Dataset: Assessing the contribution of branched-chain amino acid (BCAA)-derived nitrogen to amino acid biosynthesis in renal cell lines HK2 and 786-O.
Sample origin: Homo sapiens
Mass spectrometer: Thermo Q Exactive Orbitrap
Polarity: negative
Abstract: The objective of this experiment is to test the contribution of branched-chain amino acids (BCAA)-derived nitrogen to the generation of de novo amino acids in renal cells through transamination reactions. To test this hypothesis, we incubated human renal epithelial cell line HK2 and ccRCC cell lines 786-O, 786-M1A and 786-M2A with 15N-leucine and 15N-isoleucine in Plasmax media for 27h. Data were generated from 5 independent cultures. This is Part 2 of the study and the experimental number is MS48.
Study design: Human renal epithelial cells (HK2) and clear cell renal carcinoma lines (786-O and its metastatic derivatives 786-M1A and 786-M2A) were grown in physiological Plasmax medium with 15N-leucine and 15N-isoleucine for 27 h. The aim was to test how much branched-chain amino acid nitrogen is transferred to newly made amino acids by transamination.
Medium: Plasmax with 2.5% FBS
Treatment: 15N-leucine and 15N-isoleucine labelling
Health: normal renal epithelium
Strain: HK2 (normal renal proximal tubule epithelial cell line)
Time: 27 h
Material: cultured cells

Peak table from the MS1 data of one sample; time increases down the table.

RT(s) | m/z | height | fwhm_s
622 | 273.882 | 9.6e4 | 34
622 | 456.004 | 7.6e4 | 6
622 | 311.901 | 7.2e4 | 16
622 | 370.868 | 7.0e4 | 21
622 | 260.023 | 6.1e4 | 10
622 | 315.927 | 6.0e4 | 13
622 | 239.129 | 5.8e4 | 10
623 | 235.953 | 4.7e5 | 44
623 | 252.883 | 1.9e5 | 43
623 | 278.999 | 1.0e5 | 5
623 | 247.989 | 8.8e4 | 6
623 | 126.905 | 8.2e4 | 53
623 | 96.960 | 6.8e4 | 27
623 | 321.130 | 6.8e4 | 10
623 | 314.930 | 6.6e4 | 18
624 | 664.116 | 6.4e5 | 12
624 | 107.934 | 4.1e5 | 50
624 | 350.040 | 3.1e5 | 10
624 | 355.977 | 2.2e5 | 5
624 | 411.089 | 2.1e5 | 6
624 | 372.021 | 1.7e5 | 7
624 | 279.997 | 8.8e4 | 5
624 | 105.032 | 8.5e4 | 10
624 | 196.902 | 8.4e4 | 43
624 | 215.056 | 7.2e4 | 20
624 | 331.554 | 6.7e4 | 9
625 | 129.032 | 3.5e5 | 4
625 | 194.868 | 2.8e5 | 52
625 | 163.061 | 1.2e5 | 193
625 | 184.061 | 1.0e5 | 9
625 | 258.920 | 8.5e4 | 28
625 | 103.003 | 6.8e4 | 7
627 | 219.063 | 8.0e5 | 7
627 | 171.066 | 2.3e5 | 153
627 | 295.093 | 1.9e5 | 7
627 | 366.989 | 1.9e5 | 7
627 | 679.105 | 1.8e5 | 12
627 | 149.097 | 1.3e5 | 197
627 | 306.226 | 1.1e5 | 12
627 | 227.128 | 1.1e5 | 7
